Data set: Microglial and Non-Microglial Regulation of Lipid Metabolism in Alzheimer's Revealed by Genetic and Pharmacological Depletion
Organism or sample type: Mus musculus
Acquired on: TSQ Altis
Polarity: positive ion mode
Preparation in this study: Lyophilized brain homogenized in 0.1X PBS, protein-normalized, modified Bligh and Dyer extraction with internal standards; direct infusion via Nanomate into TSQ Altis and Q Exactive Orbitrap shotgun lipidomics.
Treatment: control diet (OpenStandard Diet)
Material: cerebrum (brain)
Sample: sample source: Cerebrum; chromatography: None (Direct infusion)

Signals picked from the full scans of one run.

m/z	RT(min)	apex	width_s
616.7	5.17	2.1e5	12
627.2	5.17	2.0e5	260
933.8	5.18	2.7e5	285
994.5	5.18	2.6e5	282
917.2	5.18	2.5e5	11
616.0	5.18	2.2e5	11
646.2	5.18	2.1e5	6
664.4	5.18	2.0e5	39
979.0	5.20	2.8e5	14
661.6	5.20	2.5e5	12
972.0	5.20	2.4e5	267
649.5	5.20	2.4e5	17
883.0	5.20	2.1e5	11
982.2	5.20	2.0e5	6
889.9	5.21	2.8e5	6
958.3	5.21	2.4e5	6
877.9	5.21	2.3e5	4
948.2	5.21	2.2e5	259
602.7	5.21	2.1e5	8
621.8	5.21	2.0e5	9
968.8	5.22	2.8e5	26
936.6	5.22	2.6e5	281
897.0	5.22	1.9e5	6
638.2	5.22	1.9e5	257
663.5	5.24	2.6e5	313
963.6	5.24	2.5e5	287
643.2	5.24	2.0e5	26
644.2	5.24	1.4e5	6
718.2	5.25	2.7e5	12
603.2	5.25	2.3e5	11
921.9	5.25	2.0e5	9
960.5	5.26	2.8e5	12
953.7	5.26	2.7e5	293
612.2	5.26	1.9e5	26
966.0	5.26	1.8e5	257
642.2	5.28	2.1e5	16
657.0	5.28	1.6e5	9
998.1	5.29	2.4e5	22
718.7	5.30	2.8e5	290
937.3	5.30	2.5e5	288
949.9	5.30	2.5e5	283
664.0	5.30	2.0e5	6
603.9	5.30	1.7e5	13
648.9	5.30	1.7e5	4
607.8	5.30	1.5e5	14
955.8	5.32	2.8e5	10
720.0	5.32	2.8e5	6
952.6	5.32	2.6e5	10
665.4	5.32	1.9e5	29
998.5	5.33	2.6e5	12
615.0	5.33	2.4e5	15
918.2	5.33	2.0e5	15
964.0	5.33	1.9e5	8
655.9	5.33	1.8e5	9
617.4	5.34	2.5e5	29
987.8	5.34	2.2e5	9
985.2	5.34	2.2e5	27
907.1	5.34	2.2e5	10
878.0	5.34	2.1e5	6
922.9	5.36	2.8e5	13
974.5	5.36	2.6e5	18
960.1	5.36	2.2e5	12
989.6	5.37	2.7e5	10
888.3	5.37	2.7e5	11
969.5	5.37	2.6e5	17
942.2	5.37	2.4e5	6
903.2	5.37	2.1e5	22
659.2	5.37	2.0e5	10
643.6	5.37	1.8e5	18
650.2	5.37	1.8e5	22
634.2	5.37	1.7e5	10
916.3	5.38	2.5e5	6
926.2	5.38	2.5e5	26
627.5	5.38	2.4e5	30
605.6	5.38	2.4e5	18
892.0	5.38	2.3e5	10
657.4	5.38	2.0e5	6
982.3	5.40	2.7e5	37
873.2	5.40	2.6e5	9
964.5	5.40	2.5e5	28
654.2	5.40	2.4e5	9
962.2	5.40	2.2e5	10
635.7	5.40	2.0e5	273
898.9	5.41	2.6e5	9
986.0	5.41	2.6e5	18
613.3	5.41	2.4e5	24
931.8	5.41	2.4e5	11
614.6	5.41	1.8e5	9
611.0	5.41	1.8e5	29
982.7	5.42	2.8e5	27
945.1	5.42	2.5e5	11
957.1	5.42	2.4e5	30
672.2	5.42	2.0e5	41
917.8	5.42	1.8e5	6
625.8	5.42	1.6e5	19
668.8	5.42	1.2e5	6
934.9	5.44	2.5e5	25
995.0	5.44	2.5e5	29
934.1	5.44	2.4e5	25
990.5	5.44	2.3e5	7
